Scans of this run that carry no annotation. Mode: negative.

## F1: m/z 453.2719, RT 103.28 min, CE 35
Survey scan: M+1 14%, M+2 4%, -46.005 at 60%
BEGIN PEAKS
435.1083,6.8
407.3320,100.0
END PEAKS

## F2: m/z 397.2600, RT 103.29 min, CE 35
BEGIN PEAKS
379.3221,100.0
377.1976,2.5
371.3372,8.8
370.7049,4.0
353.7262,36.8
353.0691,25.0
352.3516,9.3
348.2546,6.0
343.2925,72.5
339.2899,49.4
335.4161,52.8
327.2647,7.8
323.3549,6.1
313.1785,3.5
311.1736,5.6
309.3022,4.2
299.1540,3.3
293.3207,12.7
291.1024,2.2
283.2167,3.1
281.0741,5.2
266.0204,2.5
255.2960,6.0
251.1996,2.4
227.1677,8.0
187.2172,3.8
150.8655,7.5
129.0904,2.4
END PEAKS

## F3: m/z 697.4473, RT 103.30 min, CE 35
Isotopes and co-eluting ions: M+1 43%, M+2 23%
BEGIN PEAKS
683.7515,46.7
680.5534,100.0
679.4839,72.2
664.6741,23.5
661.3044,45.8
660.3809,51.2
653.9960,26.3
653.1392,31.4
652.0732,51.3
640.6751,21.8
638.6919,27.1
637.9196,35.7
624.4446,40.0
619.2441,37.9
571.9272,21.5
564.3665,32.6
527.6558,56.2
509.7123,21.5
479.8777,26.7
477.5016,31.9
462.1411,25.6
461.4399,77.9
454.7708,22.7
384.3555,23.9
369.6774,31.7
353.1744,43.0
270.2309,46.1
243.2184,25.6
END PEAKS

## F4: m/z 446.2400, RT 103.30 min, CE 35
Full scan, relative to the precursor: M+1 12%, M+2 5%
BEGIN PEAKS
431.3227,20.2
428.8836,21.8
427.5071,85.3
419.4448,20.9
413.2351,12.8
410.3658,15.0
409.3795,63.6
408.4019,67.8
407.3671,16.8
402.4395,100.0
401.4879,98.2
399.3625,11.6
389.4618,20.7
388.3952,7.2
387.2697,25.1
357.3426,38.3
355.4275,12.4
346.0478,15.6
335.3772,9.4
327.2067,6.6
311.1354,12.2
295.7545,9.9
283.3287,11.1
275.0298,8.9
236.8004,11.6
208.0311,13.0
145.0850,9.9
135.8413,6.2
END PEAKS

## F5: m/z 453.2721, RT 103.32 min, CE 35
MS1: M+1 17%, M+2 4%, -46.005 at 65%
BEGIN PEAKS
435.0864,4.7
407.3481,100.0
END PEAKS

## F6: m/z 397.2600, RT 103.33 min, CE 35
BEGIN PEAKS
379.3634,57.8
361.3498,4.4
355.4315,2.7
353.1998,10.9
351.2998,7.6
343.3503,93.2
339.3713,28.2
337.2979,6.3
335.4135,20.6
325.9481,7.5
325.3304,100.0
323.3208,4.2
317.3175,3.1
312.3098,2.8
310.9662,3.2
279.1752,2.3
225.2516,4.3
210.8317,2.7
END PEAKS

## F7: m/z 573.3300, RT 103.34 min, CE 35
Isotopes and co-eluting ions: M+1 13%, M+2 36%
BEGIN PEAKS
519.5073,100.0
END PEAKS

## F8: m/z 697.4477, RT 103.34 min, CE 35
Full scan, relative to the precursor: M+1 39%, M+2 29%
BEGIN PEAKS
683.7011,16.2
680.6353,11.3
679.6740,16.3
661.4344,100.0
653.8679,14.3
644.7883,7.1
644.0571,8.1
643.4142,7.5
640.5414,12.7
623.4289,7.2
615.6932,8.3
609.4887,9.2
597.4641,8.6
591.8425,9.1
582.7010,6.8
575.1960,12.1
572.7980,9.8
561.1904,8.4
489.5014,14.6
460.5228,8.6
449.7260,7.2
445.5062,8.2
443.1409,7.7
439.3422,9.2
395.6649,9.7
379.4240,13.8
271.2097,13.7
268.9963,7.8
END PEAKS

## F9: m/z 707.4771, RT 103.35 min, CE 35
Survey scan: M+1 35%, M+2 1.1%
BEGIN PEAKS
689.7811,21.1
688.9555,11.6
671.1548,8.2
663.0870,4.9
662.1277,3.7
661.3207,100.0
660.5172,12.4
653.4547,31.2
645.8058,5.2
644.6549,2.7
643.4328,4.1
635.3770,2.5
631.7973,2.3
587.4919,2.3
569.8120,2.1
552.6492,2.5
367.3712,3.4
311.2761,5.6
309.2715,9.2
299.2156,2.8
293.2657,17.7
END PEAKS

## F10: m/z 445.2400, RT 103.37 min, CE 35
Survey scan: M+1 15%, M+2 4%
BEGIN PEAKS
427.4166,33.9
426.7299,21.0
409.3615,83.3
408.4298,83.8
407.3124,68.2
401.3366,100.0
400.4422,10.2
399.3088,12.9
391.1644,16.3
389.3562,12.5
385.3390,16.9
381.1626,39.1
371.8328,7.6
365.4271,19.1
359.2367,7.3
357.2232,7.5
354.1933,34.2
353.2092,9.6
338.3401,9.8
336.0754,10.6
333.3168,7.9
317.3712,8.7
311.2409,9.0
285.2578,7.6
277.7543,15.3
184.7760,7.0
183.1305,11.7
169.2067,17.6
END PEAKS

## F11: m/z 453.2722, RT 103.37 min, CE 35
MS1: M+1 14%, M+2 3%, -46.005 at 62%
BEGIN PEAKS
435.2997,5.1
407.3264,100.0
END PEAKS

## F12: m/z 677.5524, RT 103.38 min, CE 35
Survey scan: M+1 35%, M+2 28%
BEGIN PEAKS
659.4805,68.6
641.5459,100.0
639.0859,6.6
633.7865,45.6
633.0638,12.1
625.3001,8.5
623.2584,28.4
619.7502,9.5
619.0818,7.0
615.5974,18.9
612.9188,16.0
611.4869,7.2
609.8774,5.8
597.6256,7.0
593.2814,12.6
579.4152,5.7
521.5163,6.1
501.4951,7.5
458.0067,6.3
450.3246,5.1
421.3535,5.7
415.2967,5.9
411.3149,5.0
386.7319,4.8
363.7719,6.1
341.1844,12.2
283.3370,4.9
279.2914,14.1
END PEAKS

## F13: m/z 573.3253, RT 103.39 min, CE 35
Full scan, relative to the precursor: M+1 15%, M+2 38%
BEGIN PEAKS
519.5560,100.0
END PEAKS

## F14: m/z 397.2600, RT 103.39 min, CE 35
BEGIN PEAKS
380.0609,6.0
379.2138,68.7
369.3878,3.2
361.2471,11.0
354.0826,5.1
353.4091,36.6
351.0995,13.4
343.9489,3.2
343.2938,100.0
339.2175,43.8
325.3762,69.1
323.2584,2.2
315.1518,2.2
311.3363,3.5
309.3121,13.7
291.3470,6.1
281.1676,2.9
265.3070,6.0
263.0877,2.0
247.0665,2.2
239.1225,5.8
217.0825,5.1
204.9169,6.3
181.1047,2.9
169.1708,2.2
END PEAKS

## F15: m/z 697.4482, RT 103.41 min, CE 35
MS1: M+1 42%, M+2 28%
BEGIN PEAKS
679.5392,99.0
663.5889,21.7
661.5238,100.0
660.5633,72.5
653.3531,33.2
650.3226,25.0
643.6901,31.7
642.3870,27.1
640.6034,22.9
639.5370,20.3
637.7723,22.7
622.9089,19.5
608.4370,61.0
589.4290,32.5
533.2271,42.5
507.5349,64.7
463.4651,34.3
460.3953,23.8
459.3560,33.9
449.3336,29.8
447.3396,30.6
407.2303,19.4
404.0444,23.3
367.1519,61.0
314.9692,31.2
291.1769,22.0
279.2649,20.2
263.1259,23.3
END PEAKS

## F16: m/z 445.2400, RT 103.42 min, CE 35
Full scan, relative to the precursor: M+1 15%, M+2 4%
BEGIN PEAKS
439.4866,20.1
427.3503,45.8
417.4750,14.7
415.5089,15.3
409.4659,90.5
407.4215,98.5
401.4405,100.0
400.3324,33.1
399.1296,19.8
393.8739,19.4
390.4279,16.2
389.4424,17.7
385.8571,18.1
384.4209,15.9
380.9576,55.7
371.2204,34.6
357.3541,24.0
355.4131,18.1
353.1733,65.6
336.3726,14.8
335.2446,16.2
327.2412,33.5
250.0233,19.4
213.0067,18.4
211.0019,28.4
175.1124,13.6
173.0166,13.3
157.0915,13.6
END PEAKS

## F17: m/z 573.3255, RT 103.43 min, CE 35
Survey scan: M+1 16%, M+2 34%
BEGIN PEAKS
519.4286,100.0
END PEAKS

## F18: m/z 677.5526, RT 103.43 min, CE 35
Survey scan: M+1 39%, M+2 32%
BEGIN PEAKS
660.6559,4.5
659.6617,32.0
658.6390,7.0
641.4315,100.0
639.2396,4.1
633.8321,4.0
633.0660,7.4
632.1949,4.8
621.7454,4.0
620.4892,3.0
619.7429,10.3
615.8329,11.5
614.9864,3.6
603.4555,4.5
600.7349,4.7
589.1918,2.8
577.4008,3.2
507.8033,6.3
473.3919,2.3
459.3773,2.9
437.4730,2.2
419.7420,2.6
409.0599,2.7
370.9857,2.6
341.2961,3.5
325.3326,2.0
299.3574,2.2
END PEAKS

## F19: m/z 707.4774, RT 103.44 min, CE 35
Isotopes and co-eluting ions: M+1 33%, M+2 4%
BEGIN PEAKS
689.8602,12.3
688.8666,7.0
679.6841,2.1
671.9427,2.6
671.2013,12.5
669.3818,2.5
663.5048,7.2
661.3155,100.0
653.4902,35.9
650.2183,3.5
647.8076,2.2
643.7354,8.3
619.8989,3.5
606.8329,3.0
587.3982,4.2
561.3614,2.6
451.2474,3.1
311.1700,3.7
309.3844,9.5
295.3320,8.0
293.2612,14.0
291.3026,2.2
279.2358,5.7
277.2278,2.9
209.2416,3.1
END PEAKS

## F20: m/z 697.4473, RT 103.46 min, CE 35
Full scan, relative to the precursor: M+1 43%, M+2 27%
BEGIN PEAKS
679.7573,27.3
679.0093,80.0
676.8852,19.7
667.5244,27.7
662.5289,20.3
661.4670,100.0
660.4734,17.5
659.5893,16.8
651.2914,23.4
643.7850,27.8
640.3314,20.1
638.2250,14.7
634.0958,20.6
625.7034,33.1
621.3982,47.8
595.4260,15.8
568.6795,16.6
558.3239,30.4
526.2903,24.5
510.4028,14.8
483.4153,23.3
481.4572,15.0
405.3607,21.0
317.2083,15.8
311.0716,22.9
293.2499,14.8
279.3121,24.7
242.9641,22.9
END PEAKS

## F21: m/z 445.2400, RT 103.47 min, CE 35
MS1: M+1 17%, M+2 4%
BEGIN PEAKS
427.4316,41.5
413.1070,8.9
409.0239,32.9
408.2614,64.3
407.2483,100.0
398.7751,10.2
392.3067,18.1
389.6804,27.4
388.6754,10.7
387.4487,40.0
385.2385,60.9
380.8288,50.6
371.3431,17.0
359.3658,15.2
357.2940,37.8
355.3651,12.0
353.4071,49.5
348.3149,9.4
339.4218,12.7
327.2720,20.1
305.1989,10.0
299.3153,9.8
276.2215,12.0
274.9761,10.9
253.2856,8.8
242.2107,16.0
197.1013,9.6
151.1028,14.3
END PEAKS

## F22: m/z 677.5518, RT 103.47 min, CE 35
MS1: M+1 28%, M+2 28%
BEGIN PEAKS
660.9529,3.3
659.6650,25.8
641.4911,100.0
633.9118,7.3
633.3039,2.7
632.7036,2.5
631.2631,2.9
619.3683,13.9
615.6809,6.2
613.1367,6.0
605.3330,3.3
597.9017,2.2
593.1845,2.9
585.2663,2.8
565.7258,2.1
341.2716,3.6
339.4145,3.6
279.3006,4.6
END PEAKS

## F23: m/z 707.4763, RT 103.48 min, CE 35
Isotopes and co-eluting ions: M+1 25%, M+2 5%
BEGIN PEAKS
689.6644,8.3
688.7403,18.2
671.0892,6.3
669.5594,2.5
663.4632,6.0
661.3658,100.0
653.3433,19.8
647.7357,2.7
644.7448,5.8
621.2751,2.7
595.1517,2.6
587.6144,2.4
580.8412,4.7
569.4204,2.9
367.1741,6.3
309.2625,9.1
297.3412,2.8
295.2037,7.4
293.2515,11.9
279.2886,3.5
END PEAKS

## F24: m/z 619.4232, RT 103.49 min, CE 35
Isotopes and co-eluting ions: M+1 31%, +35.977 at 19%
BEGIN PEAKS
601.4962,64.4
575.6360,3.8
573.5767,100.0
557.6603,2.2
END PEAKS

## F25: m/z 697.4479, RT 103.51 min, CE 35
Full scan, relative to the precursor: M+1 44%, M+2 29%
BEGIN PEAKS
679.7172,75.9
678.5622,43.5
661.5563,100.0
660.5001,30.4
659.7985,20.0
658.3624,25.5
653.4568,43.2
652.6779,32.8
642.2787,31.4
637.6437,24.6
634.7888,17.2
633.6487,25.3
620.6400,37.0
608.0728,21.8
599.4974,23.3
597.5143,26.8
592.7192,22.4
587.5693,25.3
485.9634,18.9
481.3278,20.0
443.3948,46.3
423.3189,20.0
411.3922,21.3
393.3245,38.5
367.6516,28.0
311.2220,17.2
295.0925,27.2
279.2227,45.2
END PEAKS

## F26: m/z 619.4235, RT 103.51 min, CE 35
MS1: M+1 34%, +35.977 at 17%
BEGIN PEAKS
601.5018,68.2
575.5574,3.2
573.4936,100.0
557.5081,2.6
END PEAKS

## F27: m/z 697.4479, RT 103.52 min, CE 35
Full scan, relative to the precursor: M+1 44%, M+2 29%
BEGIN PEAKS
684.5677,11.7
683.7775,45.1
681.4803,61.2
680.5020,13.9
678.5541,11.5
665.7948,16.7
663.5452,24.3
662.6179,41.4
649.8412,23.7
642.5318,15.8
634.4554,14.9
629.5281,38.0
627.3430,11.2
617.6257,18.8
615.1790,19.8
609.4897,27.9
571.4848,29.4
556.2982,11.3
531.4090,12.2
523.6943,14.6
467.5209,20.7
455.5401,14.1
447.6779,30.9
443.1695,100.0
425.4225,19.7
421.5118,24.5
409.4678,12.1
273.2123,10.5
END PEAKS

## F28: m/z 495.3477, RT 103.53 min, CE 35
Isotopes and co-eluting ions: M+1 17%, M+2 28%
BEGIN PEAKS
480.4619,8.6
479.3739,23.6
478.6556,13.4
477.4153,100.0
467.7498,10.1
466.4589,5.7
459.4068,34.7
458.6832,18.8
457.2118,53.7
451.7204,8.7
450.6539,15.1
449.4391,6.4
443.3857,7.3
437.4858,4.9
435.2890,10.7
433.5183,39.6
431.0345,17.7
419.4081,2.8
415.2634,5.0
411.1597,3.5
407.4492,2.8
395.1617,3.5
377.1019,3.7
363.3750,4.0
355.7520,4.7
243.2234,5.8
242.1985,6.4
211.0219,3.2
END PEAKS

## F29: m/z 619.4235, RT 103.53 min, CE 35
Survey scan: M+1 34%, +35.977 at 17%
BEGIN PEAKS
602.5938,29.0
601.5074,56.7
575.5511,3.1
574.4658,49.9
573.4987,100.0
END PEAKS

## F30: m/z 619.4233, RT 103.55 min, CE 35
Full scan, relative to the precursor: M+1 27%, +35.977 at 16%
BEGIN PEAKS
601.5601,66.3
575.4395,3.9
573.4874,100.0
557.4964,2.4
END PEAKS

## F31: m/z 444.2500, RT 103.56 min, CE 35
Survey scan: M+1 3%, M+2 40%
BEGIN PEAKS
427.2281,8.2
425.7745,22.4
425.1375,50.9
419.4626,7.8
417.0984,29.5
416.1599,26.3
408.4327,64.5
407.4063,64.8
406.2129,10.2
401.4231,19.0
400.4165,17.8
399.4872,29.6
389.4659,45.9
388.6620,13.4
387.4208,100.0
385.3303,24.3
382.1112,18.8
371.4039,9.9
369.9602,11.3
369.1250,8.7
364.4458,11.2
353.3771,37.8
344.1084,8.8
340.3157,10.3
339.2101,25.2
336.8094,28.6
147.1530,10.6
145.1505,12.8
END PEAKS

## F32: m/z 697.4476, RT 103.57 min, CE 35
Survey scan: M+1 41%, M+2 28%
BEGIN PEAKS
684.8002,44.8
683.8968,47.4
680.7632,58.1
663.6307,100.0
662.8531,28.1
661.5101,66.3
652.7332,32.4
644.8151,38.2
643.7197,41.5
639.5893,25.0
636.3920,28.6
627.2081,73.7
625.5317,47.7
622.5896,26.4
621.5400,27.7
617.4039,42.5
567.4621,26.4
542.5236,60.0
526.4252,22.1
448.3938,59.5
447.2525,25.5
445.5078,27.7
443.2585,79.9
423.1557,59.0
387.1998,55.4
366.4506,26.2
295.1486,23.2
223.2692,28.4
END PEAKS

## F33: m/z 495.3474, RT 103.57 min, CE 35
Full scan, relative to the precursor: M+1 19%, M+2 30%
BEGIN PEAKS
493.1877,6.2
480.3693,3.8
479.2645,15.5
478.4762,21.1
477.5744,100.0
476.8965,12.0
467.4492,5.5
466.3308,4.8
460.5141,5.2
459.3525,52.5
458.2362,26.1
457.2106,23.5
452.7783,6.6
451.6784,8.5
450.8115,15.4
441.5355,5.9
437.9085,3.2
437.2428,7.8
435.5148,10.4
431.0670,30.9
423.4581,6.6
415.2419,5.4
407.4799,10.3
405.4659,3.0
357.0811,5.3
256.0244,4.9
243.1636,4.5
241.1000,2.9
END PEAKS

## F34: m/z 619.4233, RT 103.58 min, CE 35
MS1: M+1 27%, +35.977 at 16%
BEGIN PEAKS
602.5334,23.6
601.5124,56.4
575.5533,2.7
574.4676,40.5
573.4971,100.0
557.6169,3.4
END PEAKS

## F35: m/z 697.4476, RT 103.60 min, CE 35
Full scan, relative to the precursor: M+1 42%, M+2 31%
BEGIN PEAKS
684.6815,30.7
683.7766,40.9
681.6540,100.0
680.8028,21.1
670.4115,54.4
663.6583,20.4
662.9327,33.7
661.3186,58.6
653.3460,20.3
645.5175,32.7
627.6725,98.4
627.0093,27.4
624.5799,23.1
623.6245,69.0
557.7758,39.5
551.0967,20.0
543.1725,27.7
535.6646,22.4
532.4456,23.5
500.0720,24.2
473.3420,20.5
447.8563,22.6
445.4786,36.5
443.1640,75.2
438.5016,21.0
389.3575,27.2
368.7250,35.5
293.1137,47.2
END PEAKS

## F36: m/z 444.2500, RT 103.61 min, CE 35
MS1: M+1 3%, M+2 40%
BEGIN PEAKS
437.1161,11.6
430.1601,8.3
426.2979,18.1
425.3996,86.2
417.2887,20.7
413.2874,7.8
408.3520,72.3
407.3500,64.0
400.4537,19.6
399.4433,66.8
390.4245,6.9
389.3683,8.8
388.7170,26.1
387.3949,100.0
384.4569,6.9
383.2209,28.5
361.2757,10.9
356.2208,8.5
354.4335,18.3
353.3461,32.1
339.1548,20.3
336.2395,26.4
329.1879,20.0
327.2221,6.9
322.0889,5.1
315.3177,10.7
269.1355,6.9
227.2608,9.2
END PEAKS

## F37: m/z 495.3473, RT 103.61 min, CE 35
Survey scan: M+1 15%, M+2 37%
BEGIN PEAKS
493.4057,6.0
480.3336,19.0
479.5399,17.2
477.4107,100.0
476.7064,18.3
467.4316,6.7
459.1499,63.8
457.4373,56.8
451.5501,44.4
450.3904,13.5
449.3064,12.9
437.4474,8.9
435.3316,6.3
433.5135,40.0
431.0510,57.5
423.3765,11.4
405.4105,7.1
395.3294,5.1
391.3334,4.9
341.3555,4.0
335.2936,4.8
306.7749,6.2
256.0659,4.9
255.2766,7.3
243.0626,7.5
240.9856,6.6
211.1609,3.6
165.0638,6.1
END PEAKS

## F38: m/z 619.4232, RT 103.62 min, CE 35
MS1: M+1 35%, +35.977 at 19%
BEGIN PEAKS
602.5547,28.0
601.4850,62.7
575.5411,3.5
574.4720,41.3
573.5178,100.0
END PEAKS

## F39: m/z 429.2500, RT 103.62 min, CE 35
BEGIN PEAKS
412.2473,7.6
411.0967,87.3
408.9036,4.8
402.2581,5.5
401.3622,12.1
398.4397,2.8
393.1315,21.2
391.3193,15.7
385.1916,23.6
377.3023,3.8
372.2511,31.7
371.2833,18.8
368.4243,4.1
357.3511,9.2
341.3071,100.0
339.3090,87.3
325.2307,7.6
323.2067,3.6
301.2244,6.5
297.3501,12.8
285.1516,8.0
263.1284,16.2
255.2072,4.1
243.2711,3.7
225.0498,4.4
214.0489,3.5
186.9738,4.8
179.0552,7.5
END PEAKS

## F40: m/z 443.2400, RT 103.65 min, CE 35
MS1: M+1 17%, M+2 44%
BEGIN PEAKS
425.2868,66.0
407.3742,100.0
406.3336,5.2
399.4429,38.6
397.3069,10.4
389.4165,20.2
387.2829,24.0
385.4067,14.1
383.2948,12.3
382.3443,7.3
381.4021,7.4
379.8165,7.4
374.1059,4.2
373.1782,6.1
357.3839,7.8
353.3766,53.4
351.2533,4.6
337.3688,16.5
335.3629,33.0
301.0049,7.9
299.1201,5.6
293.0660,4.8
285.3289,4.5
281.3287,6.9
277.0329,9.7
275.2676,4.9
141.1300,4.7
128.9916,7.7
END PEAKS

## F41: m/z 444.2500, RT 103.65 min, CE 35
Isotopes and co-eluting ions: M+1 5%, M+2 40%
BEGIN PEAKS
425.8613,69.9
424.0671,8.4
415.3795,31.0
413.7568,9.9
408.3430,37.5
407.3255,77.3
399.3281,15.0
392.0887,27.4
390.4253,19.8
389.3855,36.8
387.6559,100.0
385.4110,11.7
371.4096,17.0
369.2577,9.4
354.4388,17.3
349.9962,11.4
340.2641,17.4
337.3685,20.4
336.3323,38.3
311.7204,12.5
300.7004,8.6
279.1940,7.5
278.2390,10.4
235.2800,6.1
215.0518,7.9
197.1411,15.4
168.9869,7.4
146.9671,8.8
END PEAKS

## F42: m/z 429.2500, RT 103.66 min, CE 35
BEGIN PEAKS
414.3080,18.1
412.1445,4.4
411.1389,100.0
399.1595,4.4
391.2389,9.2
387.3042,5.1
372.2657,59.5
371.1595,53.0
367.0958,12.4
359.6584,9.6
358.0957,9.5
357.3426,23.8
355.3350,12.2
345.0444,13.7
343.1291,28.2
341.3637,78.0
339.3799,70.1
325.2950,16.8
321.3880,11.5
313.2365,7.1
311.3748,5.7
305.0729,4.3
297.6733,5.4
270.9595,6.8
268.9760,6.0
263.3323,8.3
178.9919,19.2
161.1534,4.8
END PEAKS

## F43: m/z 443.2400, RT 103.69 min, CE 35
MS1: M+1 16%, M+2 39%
BEGIN PEAKS
425.3575,33.4
412.4580,6.0
407.3820,100.0
404.2290,15.4
399.2585,18.4
398.1598,8.2
389.4558,42.0
387.3976,39.2
385.0499,29.1
383.3564,12.7
382.4454,16.5
381.3401,5.5
369.2676,16.5
353.3611,50.5
339.2933,14.0
337.2460,7.0
335.2949,15.0
327.2961,15.2
324.0410,12.2
292.9904,8.3
281.3254,6.2
277.2737,13.5
269.2199,8.2
261.2439,22.4
243.0411,7.4
214.8539,4.8
199.1652,8.3
187.0756,11.1
END PEAKS

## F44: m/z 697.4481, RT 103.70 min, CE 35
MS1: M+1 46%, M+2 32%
BEGIN PEAKS
694.7150,21.8
683.9212,44.7
679.9390,66.4
670.4812,21.2
662.4160,61.9
661.4078,100.0
660.2083,45.0
648.5648,17.4
643.4174,22.6
642.6785,33.5
635.4783,34.6
622.2888,33.8
615.6222,17.1
609.8553,26.3
605.5473,19.1
588.3993,17.6
573.7180,22.7
561.2338,18.4
556.4274,22.7
533.5853,42.5
513.6263,42.9
495.4359,23.4
461.3311,21.7
459.6820,17.3
418.3376,18.8
359.3676,23.7
279.1998,32.3
277.1546,18.2
END PEAKS

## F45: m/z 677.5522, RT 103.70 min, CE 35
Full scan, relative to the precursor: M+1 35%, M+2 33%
BEGIN PEAKS
662.0690,19.2
660.8644,60.9
659.8659,100.0
642.4161,70.1
640.2070,20.8
635.9164,9.5
635.2072,14.0
634.5836,9.1
633.6413,13.2
631.9520,17.8
622.3575,9.7
620.3554,39.0
618.5295,14.1
617.0126,75.1
615.6625,53.0
588.0065,7.0
578.7123,17.5
574.8633,12.6
549.5372,14.4
532.7375,6.8
528.4470,7.3
479.5867,10.9
441.0347,9.9
435.1984,7.7
420.2029,15.3
417.3146,8.8
327.2491,24.1
245.1710,6.7
END PEAKS

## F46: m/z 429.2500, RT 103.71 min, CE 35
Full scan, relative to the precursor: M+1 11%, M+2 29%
BEGIN PEAKS
414.4834,9.0
412.7125,6.2
411.3399,55.4
400.4593,3.6
396.1455,12.5
393.0972,21.1
387.4096,8.5
384.4466,9.7
372.2628,39.9
371.2491,33.5
369.2486,19.0
367.3502,7.6
361.3686,3.4
357.3480,35.4
348.0091,4.4
343.2435,19.8
341.3718,80.6
339.3818,100.0
338.7466,14.9
337.2526,3.8
321.3768,6.0
295.3546,3.9
271.3358,4.1
263.2198,5.7
180.8714,4.6
164.0093,3.1
143.9075,7.0
129.0231,4.7
END PEAKS

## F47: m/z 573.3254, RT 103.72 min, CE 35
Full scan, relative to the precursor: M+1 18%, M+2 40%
BEGIN PEAKS
557.5325,2.7
556.5997,3.2
539.3609,4.5
537.2626,2.9
521.4361,61.8
520.4666,92.3
519.4451,100.0
END PEAKS

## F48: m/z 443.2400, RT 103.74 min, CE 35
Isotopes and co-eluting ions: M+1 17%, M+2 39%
BEGIN PEAKS
425.4071,41.4
424.2993,34.4
407.3926,100.0
405.2254,8.2
399.4848,35.6
398.4062,9.2
397.3091,13.3
391.3837,9.7
389.1562,12.0
388.3466,14.7
387.2860,81.7
385.3837,9.4
374.2588,9.6
372.4250,13.5
369.3873,22.4
353.3393,72.8
343.3738,21.9
339.4114,19.7
337.2255,27.6
335.3283,30.6
333.6654,12.6
325.1752,10.2
277.3462,16.2
259.2888,10.7
255.3138,14.2
235.2628,8.5
233.2000,6.8
145.1136,10.3
END PEAKS

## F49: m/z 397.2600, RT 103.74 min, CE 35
BEGIN PEAKS
379.4429,36.7
361.2862,4.1
353.2715,12.3
343.3889,100.0
339.3513,21.5
335.3846,10.4
325.2608,82.6
311.9135,2.2
311.2091,3.1
285.2168,3.0
END PEAKS

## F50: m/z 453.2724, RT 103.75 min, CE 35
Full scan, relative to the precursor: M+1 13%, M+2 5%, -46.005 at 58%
BEGIN PEAKS
435.2533,4.8
407.3515,100.0
END PEAKS

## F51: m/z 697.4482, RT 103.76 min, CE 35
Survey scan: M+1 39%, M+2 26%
BEGIN PEAKS
680.8056,68.3
679.8051,39.8
665.2065,41.3
664.4327,72.3
662.0175,79.4
659.9977,41.7
653.7114,40.1
645.9802,28.5
644.5987,73.6
643.6734,47.6
639.8062,29.9
635.6542,100.0
613.9923,70.8
592.6865,66.1
562.3181,50.5
554.3235,35.9
550.8616,44.7
537.6064,37.9
529.5790,34.7
500.5995,40.8
495.7980,58.1
475.2169,36.9
471.7271,54.6
447.3000,89.5
445.3467,45.3
418.0759,34.3
355.2310,30.7
325.3403,32.2
END PEAKS

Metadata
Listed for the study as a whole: food metagenome, blank sample
Instrument: LTQ-FT (Thermo Fisher Scientific)
Run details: organism: food metagenome; food: Tofu
Title: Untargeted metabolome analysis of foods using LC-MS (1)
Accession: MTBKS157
